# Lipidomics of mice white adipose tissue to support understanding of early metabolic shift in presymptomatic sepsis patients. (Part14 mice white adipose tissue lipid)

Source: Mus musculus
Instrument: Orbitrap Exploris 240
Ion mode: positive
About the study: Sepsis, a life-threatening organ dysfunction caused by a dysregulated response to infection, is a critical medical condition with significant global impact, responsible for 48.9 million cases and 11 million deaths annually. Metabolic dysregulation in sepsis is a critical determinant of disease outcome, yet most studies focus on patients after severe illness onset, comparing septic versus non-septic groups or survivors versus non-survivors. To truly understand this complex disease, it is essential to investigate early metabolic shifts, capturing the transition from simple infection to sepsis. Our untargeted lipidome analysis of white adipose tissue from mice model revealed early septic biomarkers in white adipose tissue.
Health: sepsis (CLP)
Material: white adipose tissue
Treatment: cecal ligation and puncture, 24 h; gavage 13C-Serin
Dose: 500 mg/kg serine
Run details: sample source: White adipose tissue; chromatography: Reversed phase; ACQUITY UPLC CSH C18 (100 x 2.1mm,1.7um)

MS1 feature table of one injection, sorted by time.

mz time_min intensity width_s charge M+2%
1089.808 13.47 1.9e5 4 - -
849.272 13.49 3.4e5 7 - -
1101.817 13.49 2.9e5 5 - -
1079.000 13.49 2.6e5 4 - -
792.022 13.49 2.1e5 3 - -
774.637 13.50 2.1e6 8 1 16
690.567 13.50 6.3e5 4 1 -
695.524 13.50 3.3e5 3 - -
850.271 13.50 3.2e5 4 1 -
1102.017 13.50 3.1e5 4 - -
1113.426 13.50 3.0e5 3 - -
950.207 13.50 2.9e5 5 - -
921.185 13.50 2.9e5 4 - -
1125.235 13.50 2.7e5 5 - -
911.345 13.50 2.6e5 5 - -
1124.832 13.50 2.0e5 7 - -
1012.267 13.51 2.1e6 4 1 89
626.535 13.51 1.4e6 5 - -
631.491 13.51 4.7e5 5 - -
682.598 13.51 3.9e5 8 1 -
1136.642 13.51 3.3e5 3 - -
668.584 13.51 3.1e5 4 - -
959.714 13.51 3.0e5 3 - -
1113.625 13.51 2.3e5 3 - -
1125.032 13.51 2.3e5 4 - -
1148.050 13.51 2.0e5 3 - -
1026.283 13.52 1.7e6 4 1 86
991.187 13.52 8.4e5 4 1 41
990.184 13.52 8.1e5 4 - -
1005.166 13.52 7.7e5 3 1 89
989.189 13.52 7.7e5 4 - -
967.212 13.52 6.3e5 4 1 95
1176.289 13.52 3.8e5 5 1 70
1118.222 13.52 3.3e5 4 1 -
979.227 13.52 3.0e5 3 - -
1148.251 13.52 2.7e5 5 - -
670.575 13.52 2.5e5 3 - -
1175.282 13.52 2.2e5 6 - -
959.882 13.52 2.1e5 4 - -
1160.058 13.52 2.0e5 3 - -
1025.263 13.52 1.9e5 5 - -
1136.844 13.52 1.8e5 3 - -
704.558 13.53 2.9e5 4 - -
969.734 13.53 2.5e5 8 1 -
580.567 13.53 2.2e5 3 - -
1183.076 13.53 2.1e5 3 - -
569.433 13.53 2.0e5 6 - -
808.603 13.53 1.9e5 4 - -
850.671 13.54 3.8e5 5 1 -
1171.467 13.54 2.2e5 3 - -
862.288 13.55 4.6e5 3 1 59
686.441 13.55 4.0e5 15 - -
1285.275 13.55 2.0e5 5 1 -
1001.289 13.55 1.9e5 8 - -
680.617 13.55 1.8e5 4 - -
646.490 13.56 1.2e6 4 1 -
548.504 13.56 1.1e6 10 - -
952.300 13.56 9.5e5 4 1 71
980.333 13.56 9.3e5 4 1 63
824.653 13.56 6.5e5 7 1 -
817.193 13.56 5.4e5 4 1 58
327.290 13.56 2.7e5 3 - -
1255.281 13.56 1.9e5 5 - -
686.572 13.57 1.3e6 3 1 -
709.617 13.57 1.0e6 8 1 -
1206.295 13.57 2.0e5 4 - -
242.121 13.57 2.0e5 12 - -
1007.344 13.58 1.3e6 3 - -
1010.357 13.58 1.1e6 3 1 -
691.528 13.58 8.8e5 3 1 -
1059.256 13.58 5.0e5 3 1 63
707.499 13.58 4.6e5 5 - -
990.242 13.58 4.0e5 3 - -
288.922 13.58 4.0e5 15 - -
224.128 13.58 3.7e5 14 - -
993.329 13.58 3.7e5 3 - -
684.203 13.58 3.4e5 16 - -
1058.255 13.58 3.4e5 6 - -
1116.324 13.58 2.8e5 3 - -
696.605 13.58 2.4e5 3 - -
1084.343 13.58 2.3e5 5 - -
1130.370 13.58 2.0e5 3 - -
994.348 13.59 2.1e6 3 1 82
1008.354 13.59 1.6e6 3 - -
1038.319 13.59 1.3e6 3 - -
1012.266 13.59 1.1e6 4 1 93
752.558 13.59 8.4e5 6 1 -
685.436 13.59 8.3e5 16 - -
712.585 13.59 5.9e5 3 - -
760.584 13.59 5.5e5 5 - -
889.231 13.59 4.6e5 7 - -
717.543 13.59 4.4e5 5 - -
304.300 13.59 2.7e5 12 - -
572.437 13.59 2.6e5 6 - -
1262.048 13.59 2.1e5 3 - -
678.603 13.61 1.8e6 3 1 -
1039.321 13.61 1.5e6 3 - -
692.619 13.61 1.4e6 3 - -
990.187 13.61 5.7e5 3 - -
892.298 13.62 9.2e5 4 - -
268.978 13.62 7.9e5 4 - -
728.582 13.62 6.9e5 3 - -
730.635 13.62 5.9e5 3 - -
739.552 13.62 5.8e5 28 - -
1370.362 13.62 4.7e5 4 1 -
633.546 13.62 3.9e5 5 - -
388.254 13.62 3.3e5 11 - -
1168.257 13.63 2.5e6 4 1 70
1147.159 13.63 2.5e6 3 1 -
1187.353 13.63 2.3e6 5 - -
1167.255 13.63 1.9e6 4 - -
1147.196 13.63 1.8e6 2 - -
359.028 13.63 1.7e6 3 - -
1112.292 13.63 1.3e6 3 1 -
299.062 13.63 1.1e6 5 - -
912.600 13.63 7.3e5 4 - -
426.319 13.63 7.3e5 5 - -
876.683 13.63 7.1e5 4 - -
285.010 13.63 7.0e5 5 - -
980.591 13.63 6.9e5 5 - -
903.655 13.63 6.5e5 5 - -
371.101 13.63 6.4e5 8 - -
227.450 13.63 5.9e5 3 - -
429.088 13.63 5.2e5 2 - -
287.086 13.63 4.9e5 3 - -
615.535 13.63 4.8e5 5 - -
610.184 13.63 4.2e5 13 - -
804.487 13.63 3.9e5 10 - -
484.384 13.63 3.7e5 16 - -
1147.495 13.64 2.5e6 3 1 61
203.086 13.64 2.2e6 3 - -
851.640 13.64 2.2e6 3 1 -
800.653 13.64 1.8e6 5 1 -
1173.339 13.64 1.7e6 3 - -
355.070 13.64 1.6e6 3 - -
826.668 13.64 1.1e6 5 1 -
806.606 13.64 8.7e5 5 1 -
716.619 13.64 7.8e5 3 - -
877.685 13.64 6.8e5 3 - -
1160.343 13.64 6.1e5 3 - -
286.586 13.64 6.0e5 3 - -
897.638 13.64 4.1e5 5 - -
614.485 13.64 3.8e5 7 - -
424.363 13.64 3.3e5 6 - -
904.657 13.65 6.2e5 3 - -
616.462 13.65 2.9e5 9 - -
708.613 13.66 2.4e6 4 - -
694.598 13.66 1.9e6 4 1 -
825.623 13.66 1.1e6 3 - -
1405.178 13.66 8.9e5 2 - -
628.194 13.66 3.1e5 16 - -
790.632 13.67 2.1e6 5 1 -
814.284 13.67 1.3e6 4 - -
815.285 13.67 1.1e6 3 1 43
1378.157 13.67 6.6e5 3 - -
371.240 13.67 5.1e5 12 - -
1297.347 13.67 4.0e5 3 - -
549.507 13.67 3.1e5 5 - -
715.605 13.67 2.7e5 4 - -
1140.253 13.67 2.7e5 3 - -
1191.313 13.68 2.1e6 4 1 74
693.568 13.68 1.4e6 2 1 -
1175.977 13.68 1.0e6 3 1 -
1252.029 13.68 7.3e5 3 1 -
952.301 13.68 4.2e5 3 - -
649.455 13.68 3.0e5 3 - -
1190.315 13.69 1.6e6 3 - -
569.514 13.69 1.5e6 4 1 -
628.588 13.69 1.5e6 4 1 -
659.484 13.69 8.1e5 4 1 -
653.467 13.69 7.3e5 3 - -
732.589 13.69 7.2e5 5 - -
682.487 13.69 6.3e5 18 - -
721.454 13.69 3.7e5 3 - -
1164.284 13.69 3.2e5 3 - -
724.534 13.69 2.3e5 3 - -
1133.275 13.70 9.0e5 3 - -
646.577 13.70 8.5e5 3 1 -
684.240 13.70 8.0e5 4 1 36
1132.275 13.70 7.3e5 3 - -
651.533 13.70 6.3e5 3 - -
224.128 13.70 3.6e5 6 - -
512.415 13.70 3.3e5 7 - -
696.576 13.70 2.8e5 3 - -
1058.256 13.70 2.6e5 3 - -
937.753 13.70 1.9e5 3 - -
742.281 13.71 1.4e6 4 1 57
629.551 13.71 7.8e5 3 1 -
698.592 13.71 4.2e5 6 - -
676.474 13.71 2.6e5 5 - -
258.098 13.71 2.0e5 5 - -
1386.194 13.72 1.0e6 8 1 -
1442.256 13.72 8.4e5 4 1 -
594.545 13.72 7.4e5 3 - -
611.542 13.72 2.7e5 3 - -
639.659 13.72 2.6e5 5 - -
440.359 13.72 2.1e5 3 - -
756.591 13.73 1.7e6 4 1 -
852.685 13.73 1.1e6 5 1 -
842.664 13.73 8.1e5 6 1 -
